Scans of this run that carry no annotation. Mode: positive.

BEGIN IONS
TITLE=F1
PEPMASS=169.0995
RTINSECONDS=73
139.9598 79
138.9845 74
130.9998 88
102.9675 172
98.9781 69
87.9923 81
85.9622 74
84.9605 999
80.9448 246
79.9477 70
END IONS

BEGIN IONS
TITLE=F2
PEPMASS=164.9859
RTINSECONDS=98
162.0775 102
149.0723 93
139.1256 114
120.0804 448
102.9696 162
98.9574 85
91.0559 81
84.9598 999
81.9597 79
79.0553 83
END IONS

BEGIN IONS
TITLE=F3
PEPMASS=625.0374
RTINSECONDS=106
623.0330 162
622.0281 999
558.0109 28
540.0059 118
477.9913 42
475.9900 32
455.9897 30
413.9808 25
393.9726 32
END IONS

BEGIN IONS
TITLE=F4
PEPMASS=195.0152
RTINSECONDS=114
172.9703 77
169.1335 147
156.9899 88
138.9616 84
136.0488 128
135.0437 999
107.0493 330
98.0567 84
97.9706 77
82.9417 81
END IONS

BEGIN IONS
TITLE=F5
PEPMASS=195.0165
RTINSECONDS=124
138.9474 146
136.0466 143
135.0436 999
114.9413 137
107.0489 897
100.9742 116
98.9556 180
98.0623 212
88.9664 121
83.9443 139
END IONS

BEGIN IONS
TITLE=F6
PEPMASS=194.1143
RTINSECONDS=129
194.1148 148
168.9200 104
136.9310 104
136.0461 170
135.0426 999
107.0489 690
102.9451 106
100.9685 115
98.9876 112
84.9589 205
END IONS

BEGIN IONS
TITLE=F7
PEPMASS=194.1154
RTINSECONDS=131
194.1174 150
186.9355 72
181.1281 58
158.9145 99
136.0468 149
135.0441 999
118.9259 58
116.9617 92
108.0527 66
107.0482 622
END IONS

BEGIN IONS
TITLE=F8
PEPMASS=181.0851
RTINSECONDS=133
158.9673 147
153.0991 125
131.9737 373
118.9454 178
113.9650 296
101.9506 190
97.9682 999
88.9872 125
88.9062 173
86.9708 101
END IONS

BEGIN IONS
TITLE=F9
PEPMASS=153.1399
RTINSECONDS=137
153.1381 999
125.0553 80
111.0873 99
108.9570 120
108.0448 92
98.0511 139
97.0769 90
91.9070 111
90.9869 54
END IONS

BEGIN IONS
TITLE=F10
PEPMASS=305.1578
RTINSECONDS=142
305.1583 999
250.1134 92
226.9901 81
218.9628 86
197.0237 113
182.9282 83
166.9193 85
160.9479 90
129.1044 81
115.0343 79
END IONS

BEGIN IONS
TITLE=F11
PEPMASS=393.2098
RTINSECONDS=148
393.2105 999
322.9436 67
315.0727 114
307.8965 84
296.9756 71
295.1680 71
243.9264 76
206.9686 87
204.9801 102
158.9242 74
END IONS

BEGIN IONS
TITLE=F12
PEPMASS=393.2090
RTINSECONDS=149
393.2105 999
337.3761 69
293.9394 73
276.2168 78
225.1207 78
222.0607 91
151.0122 67
148.9095 69
120.0827 69
102.0546 143
END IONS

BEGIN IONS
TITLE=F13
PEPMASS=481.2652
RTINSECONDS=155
481.2606 999
380.3314 95
363.3748 85
360.8795 90
337.1906 95
336.8016 85
330.9691 102
245.8190 85
216.1058 102
199.0004 90
END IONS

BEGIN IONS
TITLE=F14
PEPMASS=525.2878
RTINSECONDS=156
525.2921 999
407.8987 92
407.7850 99
390.3191 99
348.8349 92
273.0292 101
258.9783 93
243.0262 105
197.0264 95
188.9371 95
END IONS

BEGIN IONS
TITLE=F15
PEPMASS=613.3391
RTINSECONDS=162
613.3387 999
456.1507 90
434.8849 90
409.9374 113
352.9433 102
349.4207 86
317.9107 113
266.8788 117
190.0329 94
84.0776 104
END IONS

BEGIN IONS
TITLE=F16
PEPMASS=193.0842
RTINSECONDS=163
167.0230 101
146.9728 116
146.1019 96
135.0434 999
132.0037 92
114.9693 114
110.0723 96
108.0489 131
107.0484 549
94.9796 90
END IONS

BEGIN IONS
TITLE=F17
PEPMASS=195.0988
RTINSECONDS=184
177.0228 99
168.9253 92
158.9330 97
136.0481 114
135.0448 999
134.9944 88
124.1095 86
107.0477 339
101.0590 82
98.0616 94
END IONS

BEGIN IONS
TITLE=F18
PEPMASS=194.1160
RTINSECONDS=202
191.9451 81
177.1042 76
141.9825 76
136.0478 70
135.0451 999
133.0623 66
132.9226 75
108.0500 96
107.0489 503
93.0688 68
END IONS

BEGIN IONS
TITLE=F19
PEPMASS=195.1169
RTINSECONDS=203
195.1199 91
175.9864 64
139.9595 71
138.9538 67
135.0439 999
134.9467 83
131.0002 96
107.0492 644
95.0533 72
91.0551 109
END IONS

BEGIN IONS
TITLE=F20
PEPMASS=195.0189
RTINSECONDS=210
184.9893 88
165.0244 95
143.9786 86
141.9718 73
135.0453 999
107.0486 551
102.9664 72
100.9937 68
99.9538 75
84.9603 149
END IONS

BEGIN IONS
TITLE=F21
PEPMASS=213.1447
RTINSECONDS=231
194.8891 103
169.0820 118
167.9007 108
158.9231 240
150.9525 96
116.9971 132
113.0317 115
109.0736 118
98.9744 101
84.9600 999
END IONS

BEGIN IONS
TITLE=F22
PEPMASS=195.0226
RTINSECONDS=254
186.8781 67
182.0224 67
149.0745 71
143.9470 74
135.0437 999
108.0536 65
107.0484 569
99.9866 65
91.0544 61
84.9607 60
END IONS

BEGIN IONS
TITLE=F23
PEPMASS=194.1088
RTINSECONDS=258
181.1268 64
174.9725 120
136.9292 61
135.0791 80
135.0453 999
107.0483 496
103.0069 85
101.9964 61
98.0601 121
84.9615 64
END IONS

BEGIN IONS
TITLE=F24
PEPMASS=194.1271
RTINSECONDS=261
168.9248 126
148.0849 81
140.0583 86
135.0899 105
135.0448 999
131.0031 105
113.9397 102
107.0479 916
91.0564 78
90.9966 119
END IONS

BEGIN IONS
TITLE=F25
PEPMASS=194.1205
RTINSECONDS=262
194.1217 102
186.9353 77
150.0615 106
136.9540 110
135.0418 999
123.9589 75
112.1153 85
108.0482 87
107.0498 494
77.0403 71
END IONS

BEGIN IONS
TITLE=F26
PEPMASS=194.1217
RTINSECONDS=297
157.0174 89
154.0679 68
136.9326 58
136.0458 76
135.0438 999
134.9372 62
122.9817 70
121.1088 65
107.0493 566
79.0557 118
END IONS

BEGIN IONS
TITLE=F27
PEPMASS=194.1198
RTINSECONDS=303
194.1202 172
136.0495 90
135.0434 999
131.0029 56
126.0798 71
119.0840 69
119.0465 64
107.0503 504
105.0674 177
100.9374 64
END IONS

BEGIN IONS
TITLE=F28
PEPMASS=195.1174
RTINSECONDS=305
179.9615 104
170.9642 72
136.0473 142
135.0435 999
108.0474 108
107.0827 70
107.0506 395
98.0597 98
85.9441 83
77.0379 66
END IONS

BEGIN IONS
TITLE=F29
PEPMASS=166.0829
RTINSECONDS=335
135.0151 81
124.0869 230
123.0455 64
121.0819 110
120.0861 74
112.8428 120
104.0585 127
103.0554 122
84.9605 999
77.0377 46
END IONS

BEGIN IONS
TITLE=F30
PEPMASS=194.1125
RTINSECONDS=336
152.0911 91
136.0501 173
135.0429 999
108.0554 126
107.0481 828
106.0677 97
98.0599 147
97.0179 111
95.0512 93
84.9381 87
END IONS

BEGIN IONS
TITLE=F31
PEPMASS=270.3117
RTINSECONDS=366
254.2463 587
226.0339 777
213.1486 999
205.9944 825
202.1216 587
149.0681 777
105.0372 603
95.0860 714
85.1007 619
74.9742 571
END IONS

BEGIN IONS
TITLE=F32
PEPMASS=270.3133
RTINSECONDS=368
270.3160 999
260.9330 100
245.1089 94
222.0697 105
193.8179 88
186.2168 109
114.9166 103
107.0892 84
102.9522 96
102.1297 107
END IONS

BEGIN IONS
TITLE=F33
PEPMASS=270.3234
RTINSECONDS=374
263.0999 245
233.9319 212
229.7529 185
227.1307 225
225.1287 198
186.2221 999
184.2059 470
178.8376 337
98.9820 278
END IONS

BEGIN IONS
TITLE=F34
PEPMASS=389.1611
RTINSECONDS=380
325.0789 151
323.0745 188
305.0644 367
287.0511 423
269.0481 188
248.0492 285
247.0468 999
229.0330 801
211.0212 402
91.0520 243
END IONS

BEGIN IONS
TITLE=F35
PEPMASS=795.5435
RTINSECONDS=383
795.5361 999
358.0115 120
336.9248 107
310.8408 146
252.8742 107
226.9527 133
209.9901 101
201.9628 135
158.9642 154
90.9763 195
END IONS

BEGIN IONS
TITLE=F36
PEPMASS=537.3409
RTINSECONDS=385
537.3463 999
535.3228 52
400.9150 52
284.8316 54
262.9209 93
215.0927 43
213.1535 48
200.9527 97
184.1062 48
169.0819 56
END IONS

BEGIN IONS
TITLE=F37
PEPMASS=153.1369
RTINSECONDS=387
153.1392 999
125.1143 91
123.0913 73
98.0829 68
82.0656 114
END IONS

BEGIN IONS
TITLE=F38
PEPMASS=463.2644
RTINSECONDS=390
460.3336 833
449.2222 812
363.0619 625
351.0559 645
283.0353 666
278.1341 770
267.1068 479
199.0930 812
178.9779 416
91.0572 999
END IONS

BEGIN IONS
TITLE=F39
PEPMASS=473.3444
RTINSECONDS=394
473.3433 999
387.2163 53
353.2168 49
268.9417 44
228.2030 43
200.9477 130
175.0421 58
160.8996 63
149.0480 50
120.9045 53
END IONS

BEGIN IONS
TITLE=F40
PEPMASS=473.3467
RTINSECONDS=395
473.3459 999
471.3324 91
470.2664 82
354.2111 59
276.0872 61
226.9500 86
224.9185 71
211.0369 68
200.9529 204
165.9027 198
END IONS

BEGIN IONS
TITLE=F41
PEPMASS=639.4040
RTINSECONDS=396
639.4031 999
636.7870 88
439.2281 120
375.2098 102
364.8829 85
283.2716 122
242.8584 88
237.1531 102
200.9556 143
90.9765 83
END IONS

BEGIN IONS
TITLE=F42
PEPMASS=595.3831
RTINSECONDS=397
595.3849 999
346.7758 71
320.8638 164
279.1947 114
262.8790 95
258.9071 98
253.8915 77
252.8725 222
226.9533 98
185.8875 79
END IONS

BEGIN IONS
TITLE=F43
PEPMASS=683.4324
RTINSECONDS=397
683.4392 999
435.1574 111
432.8217 116
413.1844 175
412.1825 118
391.2330 144
375.2633 136
309.9106 118
184.8860 219
124.9699 118
END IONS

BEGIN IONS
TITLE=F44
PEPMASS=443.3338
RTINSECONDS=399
443.3358 999
401.2063 83
386.2893 76
283.2669 104
209.0766 86
196.9158 73
191.0249 71
128.9528 71
111.0436 91
80.9482 79
END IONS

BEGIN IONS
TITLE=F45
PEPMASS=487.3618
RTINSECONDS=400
487.3595 999
311.2982 54
297.1306 38
283.2682 64
256.2616 73
229.2382 89
228.2321 101
213.0309 41
128.9540 77
97.0670 43
END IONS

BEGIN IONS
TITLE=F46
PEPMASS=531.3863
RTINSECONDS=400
531.3902 999
528.1987 42
473.3368 42
385.2646 41
271.1410 35
214.1169 36
185.8874 34
184.8986 42
128.9531 103
90.9773 38
END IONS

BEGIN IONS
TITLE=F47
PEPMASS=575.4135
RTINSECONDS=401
575.4167 999
528.2917 50
378.9100 40
378.8403 39
347.7719 33
277.1090 41
200.9578 56
184.1672 33
174.9571 33
90.9785 34
END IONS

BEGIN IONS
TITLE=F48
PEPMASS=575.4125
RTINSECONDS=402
575.4114 999
573.3915 49
572.3309 57
509.6867 53
477.1685 56
441.2334 48
337.9947 53
200.9511 57
186.8870 72
107.9729 87
END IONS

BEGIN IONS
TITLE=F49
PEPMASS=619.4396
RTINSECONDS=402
619.4411 999
558.0194 196
540.0082 855
477.9869 351
476.0152 126
455.9859 527
415.9774 122
373.9912 121
291.9823 148
247.9284 117
END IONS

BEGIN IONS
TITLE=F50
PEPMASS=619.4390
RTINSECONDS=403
619.4419 999
558.0211 478
541.0189 170
540.0071 721
477.9954 239
475.9885 150
455.9836 426
415.9747 165
351.9625 166
331.9653 179
END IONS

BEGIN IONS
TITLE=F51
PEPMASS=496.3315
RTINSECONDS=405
496.3319 825
453.2430 152
379.1918 174
283.1810 152
244.8501 160
226.9515 999
158.9630 627
141.1016 119
90.9775 350
83.0530 117
END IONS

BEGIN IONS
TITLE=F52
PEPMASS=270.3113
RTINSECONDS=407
270.3140 999
232.1166 95
230.2552 62
228.1628 68
227.1697 119
202.0921 77
186.2213 662
124.0203 97
102.1274 77
81.0682 93
END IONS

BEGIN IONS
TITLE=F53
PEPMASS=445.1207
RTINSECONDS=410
443.3349 999
442.4250 54
371.2686 68
327.2822 68
284.8513 50
236.1988 56
227.0402 50
179.1049 59
128.9527 235
106.9682 59
END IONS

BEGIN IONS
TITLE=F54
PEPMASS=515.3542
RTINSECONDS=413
515.3563 623
513.4993 288
512.5046 345
284.2663 223
283.2638 899
275.2750 144
257.2666 131
256.2625 999
128.9541 142
88.0757 196
END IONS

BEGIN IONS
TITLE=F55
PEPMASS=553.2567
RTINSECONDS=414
553.2590 999
551.6230 159
550.6301 254
487.1156 61
420.1907 56
404.3239 49
248.1324 45
226.9519 84
225.1099 48
143.9542 55
END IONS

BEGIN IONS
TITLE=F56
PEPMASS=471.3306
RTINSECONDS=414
471.3245 999
468.4570 114
464.1130 89
425.3179 162
281.1306 89
250.9819 95
235.1276 89
224.8784 86
200.9523 649
151.1512 122
END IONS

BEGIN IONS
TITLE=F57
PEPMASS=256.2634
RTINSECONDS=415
256.2661 999
166.9848 56
163.0303 77
160.1092 69
128.9577 112
116.1054 75
102.0907 187
88.0737 79
85.1013 90
81.0708 65
END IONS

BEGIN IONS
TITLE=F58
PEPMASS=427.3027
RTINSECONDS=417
427.3041 999
425.2849 242
371.2771 63
316.1248 55
226.9508 161
189.0225 54
176.9738 119
163.1502 67
158.9624 287
90.9776 708
END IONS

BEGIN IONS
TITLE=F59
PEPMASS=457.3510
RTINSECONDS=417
457.3482 999
419.2404 71
387.1684 73
254.9774 81
222.9750 93
185.8848 78
184.8885 245
182.8937 81
158.9655 113
123.1222 196
END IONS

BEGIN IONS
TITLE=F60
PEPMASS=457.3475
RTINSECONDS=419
457.3493 999
455.3589 67
454.3391 55
423.3607 58
323.1140 53
252.8774 55
184.8874 129
135.0792 67
90.9766 52
83.0599 61
END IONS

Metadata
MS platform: maXis
Study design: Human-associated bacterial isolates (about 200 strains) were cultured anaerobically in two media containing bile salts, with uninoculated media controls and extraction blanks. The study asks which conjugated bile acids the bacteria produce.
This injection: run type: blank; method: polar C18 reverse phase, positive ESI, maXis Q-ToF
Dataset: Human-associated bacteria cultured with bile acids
